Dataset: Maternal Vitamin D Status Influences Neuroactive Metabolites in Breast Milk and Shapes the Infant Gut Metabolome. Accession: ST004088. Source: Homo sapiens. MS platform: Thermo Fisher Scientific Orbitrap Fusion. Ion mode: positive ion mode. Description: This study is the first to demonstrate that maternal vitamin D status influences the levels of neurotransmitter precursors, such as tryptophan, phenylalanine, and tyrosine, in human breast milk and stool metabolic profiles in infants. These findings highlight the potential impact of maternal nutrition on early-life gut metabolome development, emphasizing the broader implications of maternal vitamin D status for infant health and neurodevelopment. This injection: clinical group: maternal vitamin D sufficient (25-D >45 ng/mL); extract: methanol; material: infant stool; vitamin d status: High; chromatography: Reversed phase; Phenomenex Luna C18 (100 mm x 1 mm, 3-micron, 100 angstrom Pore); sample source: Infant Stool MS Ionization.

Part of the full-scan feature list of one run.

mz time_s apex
128.0192 76 1.3e6
123.0403 78 1.1e6
128.0192 79 5.0e6
110.0087 80 1.9e6
123.0403 80 1.7e6
129.0200 81 5.8e5
125.9863 82 1.2e6
167.0128 82 2.7e5
128.0192 82 5.5e6
151.0352 82 3.7e6
110.0087 82 2.5e6
156.0141 82 5.7e5
152.0360 82 4.4e5
143.9968 82 3.7e5
123.0403 83 1.7e6
100.0244 83 1.3e6
125.9863 83 1.1e6
105.0033 83 6.1e5
132.9982 83 5.1e5
124.0412 83 2.2e5
101.0252 83 1.6e5
118.0349 83 1.5e5
147.1127 83 8.2e5
241.9994 84 8.9e5
223.9890 84 4.7e5
218.9836 84 3.7e5
239.9665 84 3.2e5
265.0155 84 2.7e5
102.9703 84 2.3e5
146.0298 84 2.2e5
216.9506 84 2.1e5
200.9730 84 1.9e5
129.0226 84 1.6e5
104.1070 89 9.9e5
130.0862 89 6.9e5
147.1127 89 1.3e6
156.0767 90 2.1e6
180.0866 90 2.3e5
175.1188 91 1.2e6
110.0713 91 2.7e5
202.0686 91 1.6e5
393.2971 92 8.3e5
215.1212 92 6.7e5
409.2711 92 3.3e5
104.1070 92 1.4e6
162.0761 94 3.4e5
146.1175 95 2.7e6
128.0193 95 1.2e6
162.1124 96 4.2e5
146.1175 96 3.1e6
104.0707 96 2.3e5
118.0862 97 1.3e6
146.1175 98 3.3e6
150.0804 100 4.0e5
161.0920 101 9.7e5
114.0914 101 2.1e5
118.0862 101 2.3e6
131.1179 101 5.0e5
101.0598 101 4.6e5
150.0803 104 8.2e5
127.5516 104 3.0e5
170.0634 104 2.2e5
299.1534 104 7.9e5
254.0957 104 1.9e5
125.0056 104 1.6e5
157.0608 104 1.6e5
189.1233 104 5.4e5
246.1083 106 6.0e5
203.0526 106 5.2e5
147.0765 106 4.1e5
102.0550 106 2.8e5
130.0498 107 1.8e6
120.0654 107 8.8e5
176.1029 107 6.6e5
159.0764 107 4.4e5
141.0658 107 3.8e5
106.0499 107 2.3e5
134.0448 109 3.0e5
148.0603 109 5.8e6
116.0706 109 3.0e6
264.1188 109 1.1e6
164.0917 109 5.5e5
126.0220 109 3.7e5
166.0532 109 3.2e5
247.1287 111 6.6e5
247.0924 111 2.5e5
116.0706 112 6.5e6
145.1335 113 1.1e6
117.0739 115 3.8e5
116.0706 116 7.5e6
173.0920 116 2.9e5
136.0618 116 2.5e5
369.1501 116 5.7e5
204.0865 118 2.3e6
138.0549 118 5.4e5
144.0655 118 1.7e5
186.0760 118 7.7e5
168.0655 118 1.6e5
222.0970 120 1.6e6
315.1483 121 3.1e5
